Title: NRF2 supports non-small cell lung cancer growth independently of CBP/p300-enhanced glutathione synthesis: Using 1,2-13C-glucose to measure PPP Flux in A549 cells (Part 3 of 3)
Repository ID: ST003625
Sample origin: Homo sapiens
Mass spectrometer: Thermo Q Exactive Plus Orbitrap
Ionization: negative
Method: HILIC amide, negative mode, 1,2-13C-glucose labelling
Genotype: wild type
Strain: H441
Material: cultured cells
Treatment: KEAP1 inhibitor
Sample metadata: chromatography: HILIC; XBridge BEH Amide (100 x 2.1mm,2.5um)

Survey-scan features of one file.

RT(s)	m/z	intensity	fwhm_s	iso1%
224	392.901	4.9e5	3	-
224	520.868	4.0e5	2	-
224	309.113	3.5e5	2	18
224	148.052	1.9e6	1	-
224	152.995	1.3e6	2	-
224	308.940	8.1e5	4	-
224	214.029	8.1e5	2	12
224	222.098	7.7e5	2	11
224	406.917	5.4e5	2	-
224	171.965	3.8e5	2	-
224	163.051	3.7e5	5	-
224	75.008	1.3e6	2	-
224	212.023	1.3e6	2	10
224	88.003	1.3e6	2	-
224	116.927	4.9e5	2	-
224	137.035	4.3e5	2	-
224	214.011	3.5e5	2	-
224	121.041	8.8e5	3	-
224	212.004	7.1e5	2	-
224	115.030	5.9e5	4	-
224	213.008	5.2e5	2	-
224	211.001	3.6e5	2	-
224	215.014	3.1e5	3	-
225	230.007	1.9e6	2	8
225	116.034	1.7e6	3	8
225	244.023	1.5e6	2	13
225	114.935	1.1e6	3	-
225	98.024	9.9e5	3	7
225	74.024	8.2e5	3	-
225	71.013	7.6e5	5	-
225	228.049	7.3e5	2	-
225	331.055	5.7e5	2	-
225	104.034	3.4e5	2	-
225	60.016	4.7e6	2	-
225	179.055	1.5e6	5	-
225	333.053	4.3e5	2	-
225	61.017	1.7e6	3	-
225	181.062	1.1e6	5	-
225	119.034	9.1e5	3	-
225	214.033	5.3e5	2	-
225	129.055	4.3e5	12	-
226	101.023	7.5e5	4	-
226	320.092	6.4e5	4	16
226	73.019	3.3e5	5	-
226	328.107	3.2e5	2	-
226	330.114	3.2e5	3	-
226	60.016	5.0e6	1	-
226	232.005	1.7e6	5	9
226	246.021	1.1e6	7	11
226	216.031	5.1e5	4	-
226	65.013	1.5e6	15	3
226	142.978	6.5e5	4	-
227	282.999	3.4e6	2	6
227	128.034	1.0e6	1	-
227	281.041	8.9e5	2	9
227	267.025	6.6e5	2	-
227	297.015	3.4e6	2	8
227	114.935	1.3e6	3	-
227	230.047	4.9e5	4	-
227	380.976	4.1e5	2	-
227	61.987	3.0e5	8	-
228	394.992	3.9e5	2	-
228	158.995	3.9e5	3	-
229	211.996	4.8e6	3	8
229	295.034	2.2e6	2	13
229	210.038	1.9e6	3	9
229	196.022	1.5e6	2	9
229	407.951	5.2e5	2	-
229	279.060	4.1e5	2	-
229	256.023	3.5e5	2	-
229	315.043	3.5e5	2	-
229	421.967	3.9e5	3	-
230	224.978	7.0e5	8	-
230	155.001	6.0e5	13	-
230	338.929	4.5e6	3	9
230	144.972	4.3e6	2	-
230	336.971	1.2e6	3	-
230	322.955	1.1e6	4	11
230	420.933	7.9e5	3	12
230	534.884	6.9e5	2	-
230	132.945	4.8e5	5	-
230	129.962	3.7e5	3	-
230	518.910	3.2e5	3	-
230	352.945	4.6e6	3	10
230	254.968	2.6e6	3	10
230	436.906	2.1e6	3	11
230	240.952	1.9e6	4	7
230	450.922	1.7e6	2	12
230	238.994	9.4e5	4	-
230	434.948	6.7e5	2	14
230	548.900	4.5e5	2	-
230	143.029	3.9e5	3	-
230	520.868	3.9e5	3	-
230	139.975	3.1e5	4	-
231	112.050	4.7e5	11	-
231	187.001	3.7e5	9	-
231	166.028	3.4e5	1	-
231	114.935	1.2e6	2	-
231	501.900	5.2e5	1	-
231	267.082	4.0e5	1	-
231	135.050	3.4e5	2	-
231	403.923	9.7e5	1	-
231	119.016	6.9e5	10	-
231	229.084	6.6e5	1	-
231	291.006	5.1e5	2	-
231	515.916	4.4e5	1	-
231	389.907	4.0e5	1	-
231	265.075	3.3e5	2	-
231	126.010	2.4e6	1	-
231	273.110	6.3e5	1	-
231	251.995	5.9e5	1	-
231	332.130	4.8e5	1	-
232	153.066	1.1e6	2	-
232	155.073	9.7e5	1	-
232	106.979	6.6e5	1	-
232	308.093	4.3e6	2	7
232	306.087	3.9e6	2	10
232	95.979	4.6e5	3	-
232	334.081	4.5e5	1	-
232	94.980	4.2e5	4	-
232	128.006	3.6e5	2	-
232	624.067	7.1e5	1	-
232	662.022	6.2e5	2	-
232	501.048	6.1e5	1	-
232	699.978	5.1e5	2	-
233	537.008	4.5e6	2	-
233	125.003	4.2e6	2	-
233	574.964	3.6e6	2	15
233	499.052	3.0e6	2	-
233	539.004	1.1e6	2	-
233	304.071	1.1e6	2	-
233	81.952	1.0e6	2	-
233	533.910	7.3e5	3	-
233	290.972	6.7e5	2	-
233	433.975	6.5e5	2	-
233	273.000	5.5e5	2	-
233	368.981	4.1e5	3	-
233	250.020	3.7e5	1	-
233	460.143	3.0e5	2	-
233	612.920	2.2e6	2	-
233	384.955	1.6e6	3	-
233	106.980	1.1e6	2	-
233	411.993	8.1e5	2	-
233	370.940	7.7e5	2	-
233	614.917	7.0e5	2	-
233	549.923	5.0e5	2	-
233	386.952	4.3e5	2	-
233	126.047	4.1e5	2	-
233	121.028	3.8e5	5	-
233	125.956	3.6e5	2	-
233	596.945	3.3e5	2	-
233	223.988	3.2e5	3	-
233	311.115	3.5e6	1	11
233	362.137	1.5e6	1	-
233	547.926	1.5e6	3	-
233	191.994	1.2e6	3	-
233	212.979	8.7e5	11	-
233	343.037	7.7e5	2	-
233	310.108	3.8e5	2	-
233	187.108	3.4e5	1	-
233	95.980	3.3e5	3	-
233	466.958	3.2e5	2	-
234	298.142	3.7e6	1	-
234	303.179	2.8e6	1	-
234	119.034	2.6e6	2	-
234	482.932	2.1e6	2	-
234	179.055	1.8e6	2	-
234	227.068	1.1e6	2	-
234	298.151	1.0e6	1	-
234	93.048	8.8e5	1	-
234	300.158	8.4e5	1	-
234	484.930	7.4e5	1	-
234	146.081	7.3e5	2	-
234	271.095	6.1e5	1	-
234	187.072	5.1e5	2	-
234	645.903	4.4e5	3	-
234	251.995	4.2e5	1	-
234	131.090	3.2e5	3	-
234	72.017	3.0e5	1	-
234	115.030	4.2e6	1	-
234	279.042	3.0e6	1	-
234	206.010	2.5e6	4	-
234	163.051	2.1e6	2	-
234	117.048	1.8e6	1	-
234	468.917	1.6e6	2	-
234	185.093	1.4e6	2	-
234	101.023	1.4e6	2	-
234	71.013	1.4e6	3	-
234	61.025	1.3e6	2	-
234	232.105	1.3e6	2	-
234	73.019	1.2e6	2	-
234	92.042	1.2e6	2	-
234	91.036	1.1e6	2	-
234	73.025	1.0e6	2	-
234	145.041	1.0e6	2	-
234	580.910	9.0e5	1	-
234	116.933	7.9e5	3	-
234	103.030	7.4e5	6	-
234	197.939	6.6e5	3	-
234	241.084	5.9e5	1	-
